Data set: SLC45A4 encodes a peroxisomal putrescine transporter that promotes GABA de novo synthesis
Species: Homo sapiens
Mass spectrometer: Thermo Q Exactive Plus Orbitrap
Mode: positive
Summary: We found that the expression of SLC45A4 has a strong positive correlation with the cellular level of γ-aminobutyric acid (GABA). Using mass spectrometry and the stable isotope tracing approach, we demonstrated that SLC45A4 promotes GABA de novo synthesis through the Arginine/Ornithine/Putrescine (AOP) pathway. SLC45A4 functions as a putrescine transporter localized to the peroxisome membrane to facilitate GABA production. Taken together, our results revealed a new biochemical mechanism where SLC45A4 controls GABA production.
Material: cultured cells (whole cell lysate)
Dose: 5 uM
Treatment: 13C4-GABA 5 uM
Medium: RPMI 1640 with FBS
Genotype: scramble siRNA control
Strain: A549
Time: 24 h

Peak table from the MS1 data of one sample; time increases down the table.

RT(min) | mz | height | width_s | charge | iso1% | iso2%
6.66 | 602.484 | 2.3e5 | 9 | - | - | -
6.66 | 269.139 | 2.2e5 | 5 | - | - | -
6.66 | 523.979 | 2.0e5 | 11 | - | - | -
6.66 | 518.989 | 1.7e5 | 9 | - | - | -
6.66 | 600.016 | 1.6e5 | 7 | - | - | -
6.66 | 848.492 | 1.6e5 | 3 | - | - | -
6.66 | 786.984 | 1.6e5 | 2 | - | - | -
6.66 | 687.984 | 1.5e5 | 6 | - | - | -
6.66 | 830.949 | 1.5e5 | 3 | - | - | -
6.66 | 931.940 | 2.9e5 | 6 | - | - | -
6.66 | 187.077 | 2.4e5 | 5 | - | - | -
6.66 | 591.995 | 1.4e5 | 2 | - | - | -
6.66 | 617.962 | 1.4e5 | 9 | - | - | -
6.66 | 696.466 | 9.3e4 | 2 | - | - | -
6.66 | 351.210 | 8.1e4 | 2 | - | - | -
6.67 | 367.978 | 1.1e5 | 2 | - | - | -
6.67 | 565.482 | 1.0e5 | 5 | - | - | -
6.67 | 195.122 | 9.5e4 | 4 | - | - | -
6.67 | 535.959 | 2.5e5 | 3 | - | - | -
6.67 | 707.945 | 2.5e5 | 4 | - | - | -
6.67 | 509.993 | 2.0e5 | 11 | - | - | -
6.67 | 469.447 | 1.8e5 | 4 | - | - | -
6.67 | 655.466 | 1.2e5 | 4 | - | - | -
6.67 | 741.469 | 9.1e4 | 2 | - | - | -
6.68 | 392.347 | 2.9e5 | 13 | - | - | -
6.68 | 686.434 | 2.4e5 | 7 | - | - | -
6.68 | 625.943 | 2.2e5 | 5 | - | - | -
6.68 | 850.438 | 1.6e5 | 5 | - | - | -
6.68 | 762.981 | 1.2e5 | 8 | - | - | -
6.68 | 543.940 | 9.7e4 | 2 | - | - | -
6.68 | 920.963 | 9.1e4 | 2 | - | - | -
6.68 | 540.972 | 2.9e5 | 10 | - | - | -
6.68 | 754.998 | 2.7e5 | 9 | - | - | -
6.68 | 809.438 | 2.4e5 | 5 | - | - | -
6.68 | 285.976 | 1.2e5 | 7 | - | - | -
6.68 | 322.970 | 9.5e4 | 5 | - | - | -
6.68 | 609.971 | 6.8e4 | 3 | - | - | -
6.69 | 623.953 | 2.5e5 | 7 | - | - | -
6.69 | 861.918 | 2.1e5 | 2 | - | - | -
6.69 | 645.935 | 1.7e5 | 8 | - | - | -
6.69 | 756.955 | 1.6e5 | 5 | - | - | -
6.69 | 838.959 | 1.4e5 | 2 | - | - | -
6.69 | 821.419 | 1.4e5 | 3 | - | - | -
6.69 | 973.443 | 1.1e5 | 2 | - | - | -
6.69 | 302.144 | 1.1e5 | 3 | - | - | -
6.69 | 435.986 | 1.0e5 | 5 | - | - | -
6.69 | 408.342 | 9.1e4 | 4 | - | - | -
6.69 | 902.919 | 2.9e5 | 3 | - | - | -
6.69 | 768.437 | 2.1e5 | 6 | - | - | -
6.69 | 742.964 | 1.2e5 | 6 | - | - | -
6.69 | 719.925 | 1.1e5 | 3 | - | - | -
6.69 | 179.063 | 8.4e4 | 4 | - | - | -
6.70 | 228.991 | 2.5e5 | 10 | - | - | -
6.70 | 932.442 | 1.6e5 | 6 | - | - | -
6.70 | 580.956 | 1.3e5 | 7 | - | - | -
6.70 | 984.923 | 1.3e5 | 5 | - | - | -
6.70 | 658.963 | 1.2e5 | 4 | - | - | -
6.70 | 189.969 | 1.2e5 | 8 | - | - | -
6.70 | 914.899 | 1.2e5 | 5 | - | - | -
6.70 | 547.939 | 1.1e5 | 2 | - | - | -
6.70 | 870.936 | 2.1e5 | 7 | - | - | -
6.70 | 576.960 | 2.0e5 | 7 | - | - | -
6.70 | 592.938 | 1.6e5 | 7 | - | - | -
6.70 | 698.904 | 1.1e5 | 6 | - | - | -
6.70 | 608.934 | 1.0e5 | 5 | - | - | -
6.70 | 821.907 | 7.7e4 | 2 | - | - | -
6.71 | 820.916 | 2.5e5 | 8 | - | - | -
6.71 | 696.955 | 2.3e5 | 7 | - | - | -
6.71 | 500.305 | 2.0e5 | 5 | - | - | -
6.71 | 697.912 | 2.0e5 | 8 | - | - | -
6.71 | 541.950 | 1.6e5 | 6 | - | - | -
6.71 | 569.968 | 1.6e5 | 6 | - | - | -
6.71 | 494.958 | 1.5e5 | 5 | - | - | -
6.71 | 791.896 | 1.3e5 | 7 | - | - | -
6.71 | 343.153 | 1.1e5 | 2 | - | - | -
6.71 | 860.961 | 1.0e5 | 5 | - | - | -
6.71 | 600.969 | 2.8e5 | 10 | - | - | -
6.71 | 779.916 | 2.8e5 | 6 | 2 | 52 | -
6.71 | 778.958 | 1.4e5 | 9 | - | - | -
6.72 | 943.921 | 2.4e5 | 6 | - | - | -
6.72 | 510.936 | 2.1e5 | 6 | - | - | -
6.72 | 750.894 | 1.6e5 | 6 | - | - | -
6.72 | 187.075 | 1.5e5 | 5 | - | - | -
6.72 | 952.938 | 1.4e5 | 6 | - | - | -
6.72 | 873.898 | 1.3e5 | 3 | - | - | -
6.72 | 955.900 | 1.1e5 | 3 | - | - | -
6.72 | 390.935 | 1.1e5 | 6 | - | - | -
6.72 | 657.412 | 8.5e4 | 3 | - | - | -
6.73 | 810.915 | 1.7e5 | 9 | - | - | -
6.73 | 563.430 | 1.5e5 | 3 | - | - | -
6.73 | 739.416 | 1.4e5 | 4 | - | - | -
6.73 | 104.960 | 1.3e5 | 4 | - | - | -
6.73 | 591.995 | 1.1e5 | 5 | - | - | -
6.73 | 193.131 | 7.7e4 | 9 | - | - | -
6.73 | 263.984 | 2.7e5 | 12 | - | - | -
6.73 | 615.910 | 2.5e5 | 6 | - | - | -
6.73 | 656.912 | 2.5e5 | 4 | - | - | -
6.73 | 788.933 | 2.1e5 | 8 | - | - | -
6.73 | 498.954 | 2.0e5 | 6 | - | - | -
6.73 | 186.916 | 1.3e5 | 3 | - | - | -
6.73 | 472.273 | 9.2e4 | 5 | - | - | -
6.73 | 308.990 | 7.6e4 | 6 | - | - | -
6.74 | 482.905 | 2.0e5 | 5 | - | - | -
6.74 | 686.922 | 2.0e5 | 6 | - | - | -
6.74 | 331.003 | 2.0e5 | 13 | - | - | -
6.74 | 574.910 | 1.9e5 | 5 | - | - | -
6.74 | 564.909 | 1.8e5 | 6 | - | - | -
6.74 | 502.939 | 1.3e5 | 3 | - | - | -
6.74 | 844.876 | 9.1e4 | 2 | - | - | -
6.74 | 730.892 | 6.9e4 | 5 | - | - | -
6.74 | 604.920 | 2.1e5 | 6 | - | - | -
6.74 | 304.007 | 1.7e5 | 13 | - | - | -
6.74 | 413.007 | 1.2e5 | 14 | - | - | -
6.74 | 534.897 | 1.1e5 | 5 | - | - | -
6.74 | 546.881 | 1.1e5 | 6 | - | - | -
6.74 | 641.924 | 1.1e5 | 3 | - | - | -
6.74 | 872.914 | 1.0e5 | 4 | - | - | -
6.74 | 444.960 | 9.4e4 | 6 | - | - | -
6.74 | 490.940 | 8.7e4 | 5 | - | - | -
6.74 | 225.205 | 8.4e4 | 2 | - | - | -
6.75 | 533.908 | 2.8e5 | 5 | - | - | -
6.75 | 248.004 | 2.4e5 | 10 | - | - | -
6.75 | 832.898 | 1.8e5 | 7 | - | - | -
6.75 | 739.904 | 1.5e5 | 4 | - | - | -
6.75 | 682.924 | 1.4e5 | 3 | - | - | -
6.75 | 668.892 | 1.3e5 | 6 | - | - | -
6.75 | 545.888 | 1.0e5 | 2 | - | - | -
6.75 | 495.010 | 8.9e4 | 3 | - | - | -
6.75 | 954.917 | 7.7e4 | 3 | - | - | -
6.75 | 640.862 | 6.3e4 | 2 | - | - | -
6.75 | 492.907 | 2.4e5 | 5 | - | - | -
6.75 | 586.889 | 1.8e5 | 4 | - | - | -
6.75 | 242.962 | 1.7e5 | 13 | - | - | -
6.75 | 544.905 | 1.2e5 | 5 | - | - | -
6.75 | 670.944 | 1.2e5 | 5 | - | - | -
6.75 | 493.896 | 1.1e5 | 4 | - | - | -
6.75 | 812.893 | 1.1e5 | 5 | - | - | -
6.75 | 709.892 | 9.7e4 | 3 | - | - | -
6.75 | 515.991 | 6.6e4 | 2 | - | - | -
6.75 | 348.977 | 6.2e4 | 9 | - | - | -
6.76 | 532.951 | 2.9e5 | 8 | - | - | -
6.76 | 330.008 | 2.9e5 | 12 | - | - | -
6.76 | 728.914 | 2.1e5 | 4 | - | - | -
6.76 | 628.884 | 1.6e5 | 5 | - | - | -
6.76 | 627.890 | 1.4e5 | 2 | - | - | -
6.76 | 710.890 | 1.3e5 | 2 | - | - | -
6.76 | 708.910 | 1.3e5 | 7 | - | - | -
6.76 | 874.894 | 1.2e5 | 4 | - | - | -
6.76 | 422.884 | 1.2e5 | 6 | - | - | -
6.76 | 481.915 | 1.2e5 | 6 | - | - | -
6.76 | 323.002 | 1.2e5 | 10 | - | - | -
6.76 | 520.919 | 1.2e5 | 6 | - | - | -
6.76 | 792.889 | 1.2e5 | 5 | - | - | -
6.76 | 588.941 | 1.1e5 | 4 | - | - | -
6.76 | 511.926 | 1.1e5 | 4 | - | - | -
6.76 | 268.860 | 1.1e5 | 3 | - | - | -
6.76 | 184.889 | 1.0e5 | 7 | - | - | -
6.76 | 465.206 | 1.0e5 | 9 | - | - | -
6.76 | 250.177 | 9.8e4 | 13 | - | - | -
6.76 | 193.122 | 9.5e4 | 7 | - | - | -
6.76 | 602.921 | 8.5e4 | 4 | - | - | -
6.76 | 572.942 | 7.2e4 | 4 | - | - | -
6.76 | 460.923 | 2.8e5 | 7 | - | - | -
6.76 | 706.932 | 2.6e5 | 8 | - | - | -
6.76 | 551.937 | 2.4e5 | 6 | - | - | -
6.76 | 646.911 | 2.1e5 | 6 | - | - | -
6.76 | 239.088 | 1.5e5 | 14 | - | - | -
6.76 | 79.022 | 1.3e5 | 155 | - | - | -
6.76 | 740.895 | 1.2e5 | 2 | - | - | -
6.76 | 208.025 | 1.1e5 | 23 | - | - | -
6.76 | 266.974 | 1.1e5 | 8 | - | - | -
6.76 | 363.954 | 9.4e4 | 7 | - | - | -
6.76 | 252.952 | 9.3e4 | 4 | - | - | -
6.76 | 81.045 | 9.2e4 | 354 | - | - | -
6.76 | 240.999 | 9.2e4 | 24 | - | - | -
6.76 | 181.981 | 8.5e4 | 22 | - | - | -
6.76 | 535.886 | 8.0e4 | 3 | - | - | -
6.76 | 481.427 | 7.8e4 | 5 | - | - | -
6.76 | 330.968 | 7.5e4 | 4 | - | - | -
6.76 | 518.919 | 6.1e4 | 3 | - | - | -
6.77 | 400.902 | 1.7e5 | 5 | - | - | -
6.77 | 438.916 | 1.4e5 | 6 | - | - | -
6.77 | 602.947 | 1.4e5 | 9 | - | - | -
6.77 | 504.887 | 1.3e5 | 5 | - | - | -
6.77 | 648.890 | 1.0e5 | 6 | - | - | -
6.77 | 225.109 | 8.8e4 | 8 | - | - | -
6.77 | 652.843 | 8.0e4 | 2 | - | - | -
6.77 | 174.081 | 8.0e4 | 9 | - | - | -
6.77 | 368.950 | 7.8e4 | 5 | - | - | -
6.77 | 236.933 | 7.1e4 | 3 | - | - | -
6.77 | 216.117 | 6.7e4 | 2 | - | - | -
6.77 | 362.956 | 2.2e5 | 9 | - | - | -
6.77 | 130.958 | 1.9e5 | 10 | - | - | -
6.77 | 466.980 | 1.8e5 | 8 | - | - | -
6.77 | 626.908 | 1.7e5 | 6 | - | - | -
6.77 | 251.952 | 1.6e5 | 10 | - | - | -
6.77 | 438.942 | 1.4e5 | 7 | - | - | -
6.77 | 393.297 | 1.3e5 | 8 | - | - | -
6.77 | 302.144 | 7.0e4 | 3 | - | - | -
6.78 | 378.920 | 2.8e5 | 7 | - | - | -
6.78 | 522.923 | 1.9e5 | 5 | - | - | -
6.78 | 462.902 | 1.4e5 | 6 | - | - | -
6.78 | 313.234 | 1.3e5 | 12 | - | - | -
6.78 | 168.099 | 6.4e4 | 5 | - | - | -
6.78 | 413.265 | 1.8e5 | 12 | - | - | -
6.78 | 281.951 | 1.3e5 | 13 | - | - | -
6.78 | 399.927 | 8.5e4 | 3 | - | - | -
6.79 | 249.001 | 2.5e5 | 12 | - | - | -
6.79 | 233.078 | 1.8e5 | 11 | - | - | -
6.79 | 450.948 | 1.8e5 | 7 | - | - | -
6.79 | 331.208 | 1.0e5 | 14 | - | - | -
6.79 | 252.928 | 9.4e4 | 7 | - | - | -
6.79 | 484.884 | 8.0e4 | 4 | - | - | -
6.79 | 78.956 | 6.9e4 | 14 | - | - | -
6.79 | 300.113 | 6.1e4 | 5 | - | - | -
6.79 | 107.622 | 4.8e4 | 3 | - | - | -
6.79 | 144.927 | 2.5e5 | 9 | - | - | -
6.79 | 524.902 | 1.1e5 | 5 | - | - | -
6.79 | 631.057 | 9.9e4 | 4 | - | - | -
6.79 | 434.970 | 8.9e4 | 3 | - | - | -
6.79 | 340.881 | 8.9e4 | 5 | - | - | -
6.80 | 358.918 | 1.0e5 | 5 | - | - | -
6.80 | 262.112 | 9.8e4 | 9 | - | - | -
6.80 | 402.881 | 9.1e4 | 5 | - | - | -
6.80 | 265.177 | 6.0e4 | 21 | - | - | -
6.80 | 573.016 | 1.9e5 | 4 | - | - | -
6.80 | 551.036 | 1.6e5 | 4 | - | - | -
6.80 | 274.936 | 1.1e5 | 7 | - | - | -
6.80 | 261.131 | 1.1e5 | 15 | - | - | -
6.80 | 366.139 | 1.1e5 | 9 | - | - | -
6.80 | 356.912 | 1.0e5 | 7 | - | - | -
6.80 | 212.935 | 9.6e4 | 7 | - | - | -
6.80 | 129.052 | 8.8e4 | 10 | - | - | -
6.80 | 658.978 | 7.1e4 | 3 | - | - | -
6.80 | 338.107 | 6.8e4 | 5 | - | - | -
6.80 | 384.043 | 6.3e4 | 3 | - | - | -
6.80 | 737.021 | 6.1e4 | 3 | - | - | -
6.80 | 486.863 | 6.0e4 | 3 | - | - | -
6.81 | 549.055 | 2.7e5 | 4 | - | - | -
6.81 | 380.899 | 2.1e5 | 6 | - | - | -
6.81 | 655.019 | 1.3e5 | 3 | - | - | -
6.81 | 282.949 | 1.2e5 | 8 | - | - | -
6.81 | 216.128 | 7.4e4 | 8 | - | - | -
6.81 | 656.997 | 7.0e4 | 2 | - | - | -
6.81 | 129.649 | 6.8e4 | 6 | - | - | -
6.81 | 526.882 | 6.5e4 | 3 | - | - | -
6.81 | 218.108 | 6.1e4 | 10 | - | - | -
6.81 | 305.051 | 5.9e4 | 5 | - | - | -
6.81 | 491.014 | 1.8e5 | 4 | - | - | -
6.81 | 399.177 | 1.0e5 | 5 | - | - | -
6.81 | 269.208 | 9.6e4 | 9 | - | - | -
6.81 | 574.995 | 9.3e4 | 4 | - | - | -
6.81 | 576.975 | 7.9e4 | 3 | - | - | -
6.82 | 196.619 | 1.4e5 | 6 | - | - | -
6.82 | 289.031 | 1.2e5 | 4 | - | - | -
6.82 | 140.068 | 1.2e5 | 3 | - | - | -
6.82 | 492.992 | 1.0e5 | 3 | - | - | -
6.82 | 554.993 | 1.0e5 | 3 | - | - | -
6.82 | 262.039 | 9.6e4 | 7 | - | - | -
6.82 | 514.975 | 8.8e4 | 3 | - | - | -
6.82 | 343.039 | 8.3e4 | 4 | - | - | -
6.82 | 232.146 | 4.7e4 | 2 | - | - | -
6.82 | 327.850 | 4.4e4 | 1 | - | - | -
6.82 | 501.028 | 4.4e4 | 3 | - | - | -
6.82 | 367.000 | 2.8e5 | 6 | - | - | -
6.82 | 176.040 | 1.5e5 | 5 | - | - | -
6.82 | 553.014 | 1.4e5 | 3 | - | - | -
6.82 | 469.032 | 1.2e5 | 4 | - | - | -
6.82 | 432.973 | 1.0e5 | 3 | - | - | -
6.82 | 558.951 | 9.1e4 | 4 | - | - | -
6.82 | 494.972 | 8.8e4 | 6 | - | - | -
6.82 | 649.002 | 7.2e4 | 2 | - | - | -
6.82 | 301.034 | 6.5e4 | 4 | - | - | -
6.82 | 449.003 | 6.2e4 | 2 | - | - | -
6.82 | 218.025 | 5.8e4 | 7 | - | - | -
6.82 | 213.109 | 4.5e4 | 13 | - | - | -
6.83 | 299.109 | 2.7e5 | 15 | - | - | -
6.83 | 142.051 | 2.7e5 | 5 | - | - | -
6.83 | 410.990 | 2.5e5 | 5 | - | - | -
6.83 | 408.308 | 2.0e5 | 11 | 1 | 32 | -
6.83 | 302.040 | 2.0e5 | 5 | - | - | -
6.83 | 371.143 | 1.9e5 | 2 | - | - | -
6.83 | 412.969 | 1.3e5 | 7 | - | - | -
6.83 | 239.977 | 1.3e5 | 17 | - | - | -
6.83 | 235.993 | 1.1e5 | 7 | - | - | -
6.83 | 543.038 | 8.9e4 | 5 | - | - | -
6.83 | 425.041 | 8.9e4 | 3 | - | - | -
6.83 | 453.147 | 7.7e4 | 5 | - | - | -
6.83 | 229.962 | 7.3e4 | 7 | - | - | -
6.83 | 225.997 | 6.7e4 | 23 | - | - | -
6.83 | 527.061 | 5.3e4 | 2 | - | - | -
6.83 | 350.969 | 2.3e5 | 5 | - | - | -
6.83 | 170.032 | 2.0e5 | 4 | - | - | -
6.83 | 464.307 | 1.5e5 | 9 | - | - | -
6.83 | 207.027 | 1.3e5 | 12 | - | - | -
6.83 | 501.101 | 1.1e5 | 4 | - | - | -
6.83 | 115.619 | 1.1e5 | 12 | - | - | -
6.83 | 219.031 | 1.1e5 | 6 | - | - | -
6.83 | 134.019 | 1.0e5 | 7 | - | - | -
6.83 | 326.001 | 9.2e4 | 4 | - | - | -
6.83 | 176.029 | 9.2e4 | 8 | - | - | -
6.83 | 471.011 | 8.7e4 | 6 | - | - | -
6.83 | 410.014 | 6.7e4 | 5 | - | - | -
6.83 | 566.999 | 5.7e4 | 2 | - | - | -
6.83 | 414.269 | 5.1e4 | 3 | - | - | -
6.83 | 302.144 | 4.0e4 | 2 | - | - | -
6.84 | 254.086 | 1.6e5 | 5 | - | - | -
6.84 | 165.001 | 1.4e5 | 25 | - | - | -
6.84 | 180.067 | 1.2e5 | 7 | - | - | -
6.84 | 260.030 | 9.0e4 | 6 | - | - | -
6.84 | 220.046 | 8.6e4 | 6 | - | - | -
6.84 | 336.089 | 6.9e4 | 5 | - | - | -
6.84 | 315.177 | 5.5e4 | 10 | - | - | -
6.84 | 585.082 | 4.8e4 | 2 | - | - | -
6.84 | 390.961 | 4.5e4 | 2 | - | - | -
6.85 | 183.691 | 2.8e5 | 4 | 2 | 19 | -
6.85 | 135.016 | 1.7e5 | 6 | - | - | -
6.85 | 556.972 | 1.2e5 | 6 | - | - | -
6.85 | 445.057 | 1.0e5 | 6 | - | - | -
6.85 | 505.059 | 7.8e4 | 6 | - | - | -
6.85 | 503.080 | 6.6e4 | 5 | - | - | -
6.85 | 587.062 | 6.4e4 | 5 | - | - | -
6.85 | 274.170 | 5.0e4 | 11 | - | - | -
6.85 | 266.173 | 4.5e4 | 14 | - | - | -
6.85 | 607.064 | 4.2e4 | 2 | - | - | -
6.85 | 363.055 | 2.2e5 | 11 | - | - | -
6.85 | 377.087 | 1.5e5 | 5 | - | - | -
6.85 | 210.164 | 6.6e4 | 2 | - | - | -
6.85 | 332.182 | 4.7e4 | 4 | - | - | -
6.85 | 459.090 | 4.5e4 | 4 | - | - | -
6.85 | 613.003 | 3.8e4 | 3 | - | - | -
6.86 | 419.098 | 2.7e5 | 6 | - | - | -
6.86 | 591.020 | 9.7e4 | 7 | - | - | -
6.86 | 421.077 | 8.7e4 | 7 | - | - | -
6.86 | 589.041 | 8.3e4 | 6 | - | - | -
6.86 | 105.027 | 7.6e4 | 5 | - | - | -
6.86 | 189.073 | 6.4e4 | 16 | - | - | -
6.86 | 193.983 | 5.6e4 | 8 | - | - | -
6.86 | 253.080 | 4.8e4 | 6 | - | - | -
6.86 | 191.166 | 4.7e4 | 2 | - | - | -
6.86 | 411.136 | 4.4e4 | 4 | - | - | -
6.86 | 357.050 | 3.7e4 | 5 | - | - | -
6.86 | 155.015 | 1.8e5 | 8 | - | - | -
6.86 | 443.059 | 1.8e5 | 6 | - | - | -
6.86 | 337.022 | 1.4e5 | 19 | - | - | -
6.86 | 307.005 | 1.1e5 | 8 | - | - | -
6.86 | 315.002 | 5.2e4 | 7 | - | - | -
6.86 | 467.020 | 4.5e4 | 5 | - | - | -
6.86 | 611.023 | 4.3e4 | 5 | - | - | -
6.86 | 527.041 | 4.0e4 | 3 | - | - | -
6.87 | 295.084 | 2.2e5 | 6 | - | - | -
6.87 | 133.074 | 1.7e5 | 8 | - | - | -
6.87 | 495.084 | 1.3e5 | 12 | - | - | -
6.87 | 154.047 | 1.2e5 | 6 | - | - | -
6.87 | 232.657 | 1.1e5 | 7 | - | - | -
6.87 | 165.138 | 9.8e4 | 16 | - | - | -
6.87 | 145.097 | 8.7e4 | 57 | - | - | -
6.87 | 298.033 | 7.8e4 | 17 | - | - | -
6.87 | 339.074 | 7.1e4 | 8 | - | - | -
6.87 | 390.987 | 6.1e4 | 7 | - | - | -
6.87 | 107.622 | 5.9e4 | 7 | - | - | -
6.87 | 234.995 | 5.7e4 | 5 | - | - | -
6.87 | 257.056 | 5.6e4 | 16 | - | - | -
6.87 | 529.021 | 5.4e4 | 3 | - | - | -
6.87 | 434.951 | 5.0e4 | 4 | - | - | -
6.87 | 224.054 | 4.8e4 | 4 | - | - | -
6.87 | 241.973 | 4.0e4 | 5 | - | - | -
6.87 | 696.984 | 3.3e4 | 3 | - | - | -
6.87 | 231.254 | 1.2e5 | 24 | - | - | -
6.87 | 91.775 | 1.1e5 | 5 | - | - | -
6.87 | 445.039 | 8.9e4 | 6 | - | - | -
6.87 | 205.068 | 8.3e4 | 13 | - | - | -
6.87 | 296.023 | 6.1e4 | 9 | - | - | -
6.87 | 380.036 | 5.5e4 | 9 | - | - | -
6.88 | 360.050 | 4.2e4 | 4 | - | - | -
6.88 | 255.019 | 3.7e4 | 5 | - | - | -
6.88 | 107.120 | 2.9e5 | 15 | - | - | -
6.88 | 159.185 | 2.8e5 | 17 | 1 | 11 | -
6.88 | 413.081 | 1.5e5 | 9 | - | - | -
6.88 | 232.999 | 1.2e5 | 8 | - | - | -
6.88 | 124.112 | 8.7e4 | 30 | - | - | -
6.88 | 401.049 | 6.9e4 | 6 | - | - | -
6.88 | 147.162 | 5.9e4 | 16 | - | - | -
6.88 | 360.323 | 4.8e4 | 4 | - | - | -
6.88 | 577.086 | 4.1e4 | 7 | - | - | -
6.88 | 96.772 | 3.9e4 | 5 | - | - | -
6.89 | 211.012 | 2.9e5 | 22 | - | - | -
6.89 | 90.055 | 2.7e5 | 12 | - | - | -
6.89 | 129.139 | 2.4e5 | 21 | - | - | -
6.89 | 136.103 | 2.3e5 | 11 | - | - | -
6.89 | 240.076 | 2.2e5 | 15 | - | - | -
6.89 | 256.095 | 9.9e4 | 6 | - | - | -
6.89 | 133.069 | 9.8e4 | 10 | - | - | -
6.89 | 201.047 | 6.7e4 | 14 | - | - | -
6.89 | 237.017 | 6.4e4 | 7 | - | - | -
6.89 | 479.107 | 6.0e4 | 10 | - | - | -
6.89 | 112.023 | 5.9e4 | 8 | - | - | -
6.89 | 444.379 | 4.8e4 | 9 | - | - | -
6.89 | 273.188 | 4.0e4 | 3 | - | - | -
6.89 | 178.122 | 3.1e4 | 2 | - | - | -
